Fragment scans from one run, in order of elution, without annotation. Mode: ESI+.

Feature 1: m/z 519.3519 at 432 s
89.065 | 38 / 133.091 | 55 / 177.120 | 44 / 449.184 | 45 / 451.183 | 19 / 474.200 | 22 / 516.346 | 102 / 516.846 | 86 / 517.391 | 603 / 519.353 | 999

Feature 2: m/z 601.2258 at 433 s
89.064 | 19 / 233.087 | 176 / 234.091 | 23 / 261.119 | 19 / 365.150 | 37 / 381.109 | 243 / 382.112 | 39 / 479.184 | 127 / 480.189 | 34 / 601.227 | 999

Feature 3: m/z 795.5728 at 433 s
133.092 | 9 / 177.121 | 5 / 793.561 | 32 / 794.009 | 7 / 795.573 | 999

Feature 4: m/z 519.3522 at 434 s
89.064 | 27 / 133.089 | 48 / 144.083 | 23 / 177.116 | 17 / 449.182 | 32 / 474.203 | 18 / 516.343 | 97 / 516.848 | 70 / 517.390 | 503 / 519.352 | 999

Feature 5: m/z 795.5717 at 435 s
133.090 | 6 / 793.553 | 18 / 794.009 | 5 / 795.571 | 999

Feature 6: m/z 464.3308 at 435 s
89.064 | 491 / 133.090 | 582 / 156.081 | 287 / 177.118 | 386 / 337.175 | 228 / 415.194 | 285 / 433.208 | 999 / 434.214 | 241 / 451.222 | 562 / 452.231 | 238

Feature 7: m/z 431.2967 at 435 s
89.065 | 107 / 133.091 | 92 / 207.062 | 49 / 251.088 | 78 / 277.106 | 77 / 428.287 | 436 / 428.790 | 399 / 429.334 | 999 / 429.786 | 45 / 431.296 | 881

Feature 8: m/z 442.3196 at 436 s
85.107 | 343 / 89.064 | 990 / 121.069 | 346 / 133.090 | 797 / 177.115 | 352 / 233.084 | 300 / 274.190 | 251 / 289.170 | 398 / 331.099 | 420 / 387.168 | 999

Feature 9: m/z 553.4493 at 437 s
89.064 | 180 / 99.124 | 26 / 133.091 | 330 / 144.082 | 52 / 177.118 | 155 / 221.144 | 31 / 327.213 | 31 / 371.242 | 38 / 551.373 | 999 / 551.852 | 47

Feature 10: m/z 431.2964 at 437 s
89.063 | 169 / 133.090 | 143 / 251.089 | 198 / 406.275 | 94 / 428.285 | 999 / 428.786 | 861 / 429.286 | 215 / 429.333 | 672 / 429.788 | 93 / 431.295 | 897

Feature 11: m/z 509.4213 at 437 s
85.105 | 67 / 89.063 | 129 / 133.090 | 209 / 177.119 | 74 / 289.171 | 26 / 333.195 | 42 / 340.235 | 24 / 415.195 | 25 / 419.239 | 28 / 507.347 | 999

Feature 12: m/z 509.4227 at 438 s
85.105 | 71 / 89.064 | 264 / 133.091 | 372 / 177.118 | 101 / 333.201 | 86 / 340.230 | 36 / 375.208 | 38 / 377.227 | 37 / 433.211 | 43 / 507.345 | 999

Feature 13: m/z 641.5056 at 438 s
85.105 | 158 / 89.064 | 542 / 127.155 | 95 / 133.090 | 999 / 134.095 | 102 / 177.119 | 371 / 183.217 | 103 / 472.311 | 106 / 639.426 | 775 / 639.902 | 125

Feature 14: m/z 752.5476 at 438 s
749.527 | 15 / 752.547 | 999

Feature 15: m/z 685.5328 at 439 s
85.106 | 127 / 89.064 | 430 / 133.091 | 999 / 134.094 | 112 / 177.117 | 431 / 183.217 | 96 / 221.147 | 116 / 682.419 | 92 / 683.452 | 406 / 683.928 | 85

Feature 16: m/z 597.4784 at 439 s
85.105 | 104 / 89.063 | 410 / 113.137 | 98 / 133.090 | 999 / 134.094 | 107 / 163.081 | 105 / 177.119 | 410 / 381.107 | 197 / 479.188 | 106 / 595.400 | 661

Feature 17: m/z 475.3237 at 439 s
89.064 | 60 / 133.091 | 97 / 177.116 | 22 / 233.077 | 17 / 240.120 | 17 / 277.102 | 16 / 472.313 | 276 / 472.814 | 171 / 473.362 | 339 / 475.322 | 999

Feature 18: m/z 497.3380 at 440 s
89.063 | 34 / 124.084 | 22 / 133.091 | 58 / 177.118 | 23 / 433.211 | 20 / 494.329 | 164 / 494.831 | 124 / 495.330 | 48 / 495.835 | 22 / 497.336 | 999

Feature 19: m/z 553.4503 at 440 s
71.091 | 112 / 85.105 | 87 / 89.064 | 702 / 113.137 | 89 / 133.091 | 999 / 134.095 | 123 / 177.118 | 416 / 183.218 | 78 / 384.260 | 90 / 551.372 | 627

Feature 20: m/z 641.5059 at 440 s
85.105 | 84 / 89.063 | 497 / 113.136 | 81 / 133.090 | 999 / 177.118 | 477 / 183.216 | 98 / 221.147 | 120 / 271.271 | 84 / 472.312 | 78 / 639.422 | 254

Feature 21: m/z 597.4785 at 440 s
85.105 | 86 / 89.064 | 655 / 113.136 | 78 / 133.090 | 999 / 177.119 | 439 / 183.218 | 118 / 221.146 | 127 / 428.286 | 164 / 595.401 | 316 / 595.874 | 70

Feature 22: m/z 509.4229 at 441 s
71.089 | 96 / 85.106 | 192 / 89.064 | 787 / 133.091 | 999 / 134.095 | 98 / 177.118 | 375 / 283.183 | 94 / 327.212 | 151 / 333.197 | 90 / 507.344 | 625

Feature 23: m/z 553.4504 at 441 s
71.089 | 74 / 85.105 | 109 / 89.063 | 640 / 113.136 | 89 / 133.090 | 999 / 134.095 | 88 / 177.118 | 467 / 371.238 | 82 / 384.255 | 82 / 551.374 | 285

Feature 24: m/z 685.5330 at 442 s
71.090 | 69 / 85.105 | 113 / 89.063 | 436 / 113.137 | 72 / 127.152 | 72 / 133.091 | 999 / 177.118 | 489 / 183.218 | 120 / 221.147 | 85 / 683.451 | 129

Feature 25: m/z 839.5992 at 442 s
837.583 | 10 / 839.599 | 999

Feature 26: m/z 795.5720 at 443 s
795.572 | 999

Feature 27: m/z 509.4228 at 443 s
85.104 | 200 / 89.063 | 770 / 90.067 | 91 / 133.091 | 999 / 134.092 | 137 / 177.119 | 494 / 274.193 | 90 / 283.186 | 129 / 327.213 | 132 / 507.349 | 310

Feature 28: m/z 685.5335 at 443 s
85.105 | 103 / 89.064 | 447 / 117.096 | 106 / 127.155 | 67 / 133.091 | 999 / 177.119 | 493 / 183.217 | 140 / 221.146 | 106 / 271.275 | 67 / 315.299 | 66

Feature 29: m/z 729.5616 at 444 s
85.105 | 92 / 89.064 | 477 / 113.138 | 69 / 127.153 | 70 / 133.090 | 999 / 134.093 | 71 / 177.118 | 569 / 183.216 | 159 / 221.146 | 90 / 271.271 | 77

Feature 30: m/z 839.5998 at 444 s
837.585 | 7 / 839.599 | 999

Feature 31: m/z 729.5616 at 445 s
85.105 | 103 / 89.063 | 499 / 113.137 | 84 / 117.095 | 110 / 133.091 | 999 / 134.094 | 76 / 177.118 | 530 / 183.216 | 219 / 221.144 | 92 / 315.299 | 97

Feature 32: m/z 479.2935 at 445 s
133.090 | 95 / 137.005 | 457 / 191.017 | 154 / 201.001 | 89 / 219.013 | 999 / 220.015 | 110 / 237.023 | 79 / 275.075 | 56 / 293.089 | 85 / 349.153 | 73

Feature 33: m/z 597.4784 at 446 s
85.105 | 142 / 89.064 | 574 / 117.095 | 65 / 127.152 | 73 / 133.091 | 999 / 134.093 | 63 / 177.118 | 390 / 183.216 | 105 / 221.146 | 73 / 362.243 | 62

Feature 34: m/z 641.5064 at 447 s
85.105 | 105 / 89.063 | 586 / 133.090 | 999 / 177.118 | 436 / 183.217 | 151 / 325.210 | 722 / 326.214 | 85 / 337.116 | 482 / 338.119 | 107 / 428.287 | 137

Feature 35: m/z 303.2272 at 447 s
71.018 | 290 / 89.028 | 999 / 145.091 | 142 / 183.084 | 40 / 205.018 | 43

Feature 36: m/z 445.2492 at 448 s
179.075 | 39 / 259.043 | 34 / 315.109 | 47 / 333.119 | 29 / 389.184 | 63 / 443.351 | 999 / 445.249 | 140

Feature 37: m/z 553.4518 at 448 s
85.105 | 145 / 89.064 | 701 / 113.137 | 81 / 133.091 | 999 / 134.094 | 82 / 177.119 | 467 / 183.218 | 104 / 340.232 | 936 / 340.733 | 306 / 341.231 | 84

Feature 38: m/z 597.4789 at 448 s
85.105 | 129 / 89.064 | 510 / 127.153 | 72 / 133.090 | 999 / 134.094 | 66 / 177.119 | 354 / 183.217 | 122 / 384.259 | 512 / 384.761 | 208 / 385.264 | 79

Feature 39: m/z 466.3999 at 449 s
85.105 | 119 / 89.064 | 560 / 133.092 | 574 / 153.000 | 138 / 162.985 | 145 / 177.118 | 217 / 180.997 | 999 / 199.008 | 217 / 237.060 | 119 / 252.175 | 403

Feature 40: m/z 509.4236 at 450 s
71.089 | 119 / 85.106 | 144 / 89.064 | 748 / 133.090 | 999 / 177.118 | 342 / 274.189 | 89 / 296.204 | 764 / 296.707 | 229 / 327.214 | 109 / 441.172 | 64

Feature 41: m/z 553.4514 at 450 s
71.090 | 96 / 85.105 | 180 / 89.064 | 602 / 133.091 | 999 / 177.118 | 365 / 183.216 | 87 / 296.203 | 74 / 340.231 | 565 / 340.730 | 189 / 371.242 | 83

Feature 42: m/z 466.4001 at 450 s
85.105 | 212 / 89.064 | 931 / 90.067 | 110 / 133.091 | 999 / 177.119 | 393 / 180.996 | 721 / 199.009 | 140 / 237.062 | 126 / 252.175 | 475 / 283.184 | 126

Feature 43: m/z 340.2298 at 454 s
105.037 | 319 / 163.080 | 271 / 207.061 | 166 / 233.077 | 141 / 249.124 | 99 / 251.089 | 364 / 277.104 | 283 / 298.285 | 100 / 318.216 | 109 / 340.229 | 999

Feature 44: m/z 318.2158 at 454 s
149.065 | 290 / 150.067 | 340 / 161.069 | 148 / 163.033 | 131 / 181.045 | 141 / 207.062 | 344 / 233.079 | 287 / 251.088 | 338 / 277.104 | 297 / 318.217 | 999

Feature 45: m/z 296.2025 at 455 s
161.070 | 413 / 163.033 | 227 / 181.044 | 162 / 183.085 | 431 / 205.097 | 278 / 207.061 | 313 / 233.076 | 201 / 251.089 | 636 / 277.105 | 475 / 296.202 | 999

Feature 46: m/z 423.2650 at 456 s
89.064 | 45 / 133.090 | 40 / 134.988 | 97 / 153.000 | 487 / 162.984 | 357 / 180.996 | 999 / 182.000 | 45 / 199.007 | 196 / 237.060 | 43

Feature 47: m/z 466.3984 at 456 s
85.105 | 115 / 87.047 | 69 / 89.063 | 867 / 133.091 | 999 / 177.118 | 393 / 180.996 | 149 / 183.216 | 84 / 195.130 | 69 / 252.173 | 132 / 283.183 | 123

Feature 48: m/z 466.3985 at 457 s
71.089 | 100 / 85.104 | 247 / 89.064 | 999 / 133.091 | 790 / 177.117 | 340 / 180.994 | 87 / 195.132 | 75 / 239.158 | 103 / 252.176 | 78 / 283.185 | 182

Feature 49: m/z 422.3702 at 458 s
85.104 | 57 / 89.063 | 178 / 133.090 | 196 / 134.988 | 130 / 153.000 | 505 / 162.984 | 393 / 180.995 | 999 / 199.007 | 153 / 237.058 | 42 / 239.157 | 52

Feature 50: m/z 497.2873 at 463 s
133.091 | 41 / 367.145 | 28 / 367.215 | 28 / 395.213 | 51 / 433.209 | 40 / 441.221 | 125 / 441.332 | 29 / 442.226 | 27 / 494.581 | 75 / 497.288 | 999

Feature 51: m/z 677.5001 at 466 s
337.115 | 121 / 338.114 | 23 / 365.146 | 249 / 366.151 | 46 / 367.152 | 6 / 675.397 | 6 / 675.485 | 14 / 677.500 | 999

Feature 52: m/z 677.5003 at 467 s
337.114 | 151 / 338.116 | 19 / 365.147 | 255 / 366.149 | 40 / 367.151 | 8 / 675.493 | 6 / 677.500 | 999

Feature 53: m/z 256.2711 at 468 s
88.079 | 123 / 102.094 | 53 / 256.271 | 999

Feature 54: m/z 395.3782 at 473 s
81.072 | 240 / 95.089 | 235 / 131.089 | 284 / 133.104 | 390 / 145.105 | 999 / 147.121 | 629 / 157.105 | 225 / 159.121 | 971 / 173.137 | 256 / 395.379 | 911

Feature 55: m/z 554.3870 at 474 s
133.091 | 12 / 551.308 | 20 / 551.386 | 44 / 551.867 | 14 / 552.354 | 12 / 552.389 | 14 / 552.643 | 12 / 554.387 | 999

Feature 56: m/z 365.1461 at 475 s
105.036 | 55 / 243.105 | 70 / 365.146 | 999

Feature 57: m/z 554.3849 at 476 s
133.091 | 24 / 177.115 | 14 / 551.380 | 55 / 551.804 | 18 / 551.874 | 25 / 552.381 | 18 / 554.384 | 999

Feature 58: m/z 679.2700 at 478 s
337.113 | 419 / 338.117 | 86 / 365.146 | 999 / 366.149 | 197 / 367.159 | 22 / 677.500 | 613

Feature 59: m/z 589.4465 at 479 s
133.090 | 20 / 149.061 | 11 / 157.105 | 11 / 289.259 | 12 / 393.361 | 16 / 411.373 | 474 / 412.377 | 103 / 413.380 | 13 / 587.418 | 19 / 589.445 | 999

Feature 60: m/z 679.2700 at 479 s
337.114 | 425 / 338.118 | 139 / 365.146 | 984 / 366.149 | 240 / 367.151 | 27 / 677.380 | 29 / 677.500 | 999

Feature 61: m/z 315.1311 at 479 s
105.037 | 321 / 106.040 | 28 / 149.064 | 999 / 150.067 | 131

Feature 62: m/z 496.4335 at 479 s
89.062 | 257 / 133.083 | 283 / 261.119 | 537 / 383.142 | 537 / 439.206 | 752 / 493.338 | 592 / 494.343 | 410 / 494.578 | 999

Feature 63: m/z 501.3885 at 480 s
261.117 | 18 / 415.190 | 13 / 433.201 | 15 / 498.364 | 7 / 499.388 | 238 / 501.389 | 999

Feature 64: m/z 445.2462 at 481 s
179.073 | 34 / 259.041 | 41 / 277.060 | 27 / 315.105 | 51 / 333.114 | 50 / 389.175 | 61 / 443.346 | 999 / 445.245 | 135

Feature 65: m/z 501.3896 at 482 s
261.116 | 29 / 337.178 | 12 / 415.198 | 26 / 433.206 | 21 / 451.214 | 17 / 498.374 | 24 / 499.388 | 357 / 501.389 | 999

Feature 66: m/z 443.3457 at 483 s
179.070 | 61 / 315.109 | 80 / 389.181 | 95 / 427.359 | 39 / 441.328 | 110 / 443.346 | 999

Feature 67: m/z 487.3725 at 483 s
121.070 | 38 / 485.304 | 44 / 485.357 | 193 / 487.373 | 999

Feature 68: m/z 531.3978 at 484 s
121.104 | 28 / 529.386 | 299 / 531.401 | 999

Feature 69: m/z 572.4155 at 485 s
117.096 | 117 / 175.137 | 77 / 261.115 | 526 / 262.119 | 76 / 337.112 | 999 / 338.117 | 190 / 365.144 | 287 / 366.147 | 84 / 569.395 | 96 / 570.395 | 114

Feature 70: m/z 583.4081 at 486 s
337.114 | 18 / 521.282 | 16 / 580.370 | 15 / 580.410 | 15 / 580.907 | 14 / 581.311 | 21 / 581.350 | 25 / 581.393 | 35 / 583.406 | 999

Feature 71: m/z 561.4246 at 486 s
108.090 | 63 / 117.095 | 162 / 133.088 | 38 / 157.125 | 48 / 175.139 | 41 / 325.207 | 41 / 559.395 | 999

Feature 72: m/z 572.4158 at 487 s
117.093 | 270 / 175.136 | 229 / 261.114 | 480 / 337.112 | 999 / 365.146 | 265 / 389.258 | 119 / 505.354 | 125 / 563.388 | 212 / 569.375 | 151 / 572.421 | 113

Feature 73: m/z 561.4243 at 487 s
99.083 | 72 / 117.095 | 168 / 157.129 | 85 / 175.134 | 106 / 261.113 | 56 / 291.225 | 49 / 325.205 | 71 / 559.394 | 999

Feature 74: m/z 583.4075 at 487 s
89.063 | 9 / 133.083 | 10 / 267.161 | 16 / 337.114 | 16 / 389.269 | 12 / 580.403 | 20 / 580.898 | 27 / 581.316 | 15 / 581.385 | 15 / 583.406 | 999

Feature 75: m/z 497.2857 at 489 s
133.091 | 40 / 365.200 | 65 / 385.161 | 166 / 439.214 | 46 / 441.220 | 371 / 442.222 | 171 / 494.579 | 223 / 495.277 | 50 / 495.578 | 70 / 497.287 | 999

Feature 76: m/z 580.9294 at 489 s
175.139 | 830 / 267.164 | 724 / 337.109 | 467 / 389.268 | 754 / 505.346 | 567 / 577.423 | 584 / 579.357 | 999

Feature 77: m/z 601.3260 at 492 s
179.073 | 113 / 259.040 | 135 / 315.104 | 386 / 316.108 | 45 / 471.187 | 99 / 499.255 | 102 / 501.271 | 47 / 527.251 | 158 / 545.262 | 156 / 601.326 | 999

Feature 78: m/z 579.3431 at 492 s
162.983 | 80 / 180.994 | 485 / 199.005 | 103 / 219.011 | 82 / 235.006 | 329 / 237.058 | 97 / 244.991 | 207 / 263.001 | 999 / 264.005 | 95 / 319.065 | 148

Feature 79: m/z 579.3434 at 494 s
180.994 | 449 / 199.005 | 99 / 216.994 | 70 / 219.010 | 73 / 235.006 | 333 / 237.058 | 78 / 244.990 | 189 / 263.001 | 999 / 264.005 | 82 / 319.066 | 147

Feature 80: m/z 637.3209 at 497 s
147.120 | 74 / 337.032 | 278 / 393.096 | 391 / 394.098 | 66 / 525.193 | 324 / 526.198 | 98 / 581.257 | 999 / 582.259 | 326 / 583.263 | 67 / 637.321 | 410

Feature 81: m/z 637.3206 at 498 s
147.121 | 49 / 325.206 | 47 / 337.032 | 277 / 393.096 | 361 / 525.193 | 289 / 526.199 | 83 / 581.257 | 999 / 582.260 | 295 / 583.265 | 47 / 637.321 | 350

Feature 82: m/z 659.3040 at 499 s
136.066 | 41 / 582.264 | 22 / 583.261 | 20 / 656.402 | 34 / 657.385 | 30 / 657.469 | 98 / 659.303 | 999

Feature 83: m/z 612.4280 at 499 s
117.094 | 19 / 283.269 | 13 / 315.099 | 16 / 349.112 | 13 / 608.890 | 13 / 609.314 | 15 / 609.380 | 33 / 609.422 | 27 / 609.926 | 27 / 612.427 | 999

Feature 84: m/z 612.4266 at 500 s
265.126 | 15 / 283.272 | 15 / 315.104 | 16 / 389.180 | 13 / 608.891 | 33 / 609.354 | 44 / 609.419 | 36 / 609.909 | 14 / 610.417 | 16 / 612.427 | 999

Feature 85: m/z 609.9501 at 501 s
117.093 | 155 / 175.140 | 117 / 186.129 | 110 / 209.061 | 337 / 265.125 | 173 / 401.300 | 164 / 417.250 | 145 / 553.287 | 138 / 607.435 | 361 / 608.385 | 999

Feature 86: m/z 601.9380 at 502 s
117.094 | 129 / 179.071 | 313 / 259.040 | 418 / 315.104 | 999 / 365.146 | 212 / 471.185 | 231 / 499.254 | 390 / 527.251 | 549 / 545.263 | 482 / 546.263 | 140

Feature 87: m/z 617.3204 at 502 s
269.139 | 147 / 315.101 | 291 / 393.979 | 163 / 455.997 | 180 / 476.006 | 144 / 478.002 | 298 / 540.019 | 702 / 558.029 | 295 / 613.930 | 208 / 617.320 | 999

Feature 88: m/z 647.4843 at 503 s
337.112 | 999 / 338.113 | 92 / 644.403 | 32 / 647.483 | 473

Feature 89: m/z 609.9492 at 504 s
175.139 | 139 / 265.125 | 81 / 323.100 | 81 / 401.297 | 105 / 411.153 | 85 / 447.303 | 117 / 606.417 | 124 / 606.901 | 88 / 607.419 | 274 / 608.384 | 999

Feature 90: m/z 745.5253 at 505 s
310.292 | 13 / 365.152 | 9 / 742.464 | 7 / 743.415 | 9 / 743.484 | 12 / 743.549 | 9 / 743.928 | 10 / 745.524 | 999

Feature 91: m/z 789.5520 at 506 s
309.284 | 36 / 337.112 | 43 / 338.115 | 31 / 445.246 | 37 / 551.324 | 57 / 552.333 | 33 / 787.454 | 46 / 787.541 | 25 / 789.551 | 999

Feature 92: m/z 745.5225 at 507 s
310.281 | 20 / 337.105 | 19 / 743.388 | 15 / 743.430 | 24 / 743.525 | 32 / 743.923 | 18 / 745.522 | 999

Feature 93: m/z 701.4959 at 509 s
365.142 | 25 / 698.421 | 18 / 699.475 | 25 / 699.516 | 19 / 701.496 | 999

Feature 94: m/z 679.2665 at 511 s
243.106 | 21 / 309.291 | 28 / 337.112 | 480 / 338.117 | 93 / 365.143 | 999 / 366.149 | 269 / 367.147 | 35 / 676.519 | 27 / 677.454 | 31

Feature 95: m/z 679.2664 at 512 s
309.286 | 77 / 337.112 | 434 / 338.117 | 120 / 365.143 | 999 / 366.147 | 235 / 367.154 | 22 / 676.513 | 21 / 677.391 | 25 / 677.499 | 24

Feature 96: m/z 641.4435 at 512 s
117.089 | 12 / 291.225 | 12 / 325.205 | 125 / 337.112 | 100 / 338.117 | 26 / 638.395 | 16 / 639.394 | 28 / 639.930 | 11 / 641.449 | 999

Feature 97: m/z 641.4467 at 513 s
175.138 | 11 / 325.206 | 80 / 326.214 | 11 / 337.110 | 63 / 338.120 | 10 / 563.399 | 13 / 621.448 | 11 / 638.401 | 11 / 639.397 | 21 / 641.446 | 999

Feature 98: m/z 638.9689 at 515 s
117.092 | 232 / 175.137 | 419 / 325.205 | 999 / 331.221 | 203 / 337.111 | 749 / 338.120 | 235 / 389.262 | 298 / 505.340 | 211 / 637.411 | 344 / 637.443 | 342

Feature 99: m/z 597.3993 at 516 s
115.080 | 50 / 135.118 | 24 / 315.092 | 28 / 447.306 | 27 / 574.398 | 88 / 574.893 | 42 / 595.380 | 56 / 597.400 | 999

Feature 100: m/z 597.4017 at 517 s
337.112 | 23 / 575.411 | 22 / 595.399 | 46 / 595.876 | 27 / 597.403 | 999

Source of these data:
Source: Homo sapiens
Acquired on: maXis
Preparation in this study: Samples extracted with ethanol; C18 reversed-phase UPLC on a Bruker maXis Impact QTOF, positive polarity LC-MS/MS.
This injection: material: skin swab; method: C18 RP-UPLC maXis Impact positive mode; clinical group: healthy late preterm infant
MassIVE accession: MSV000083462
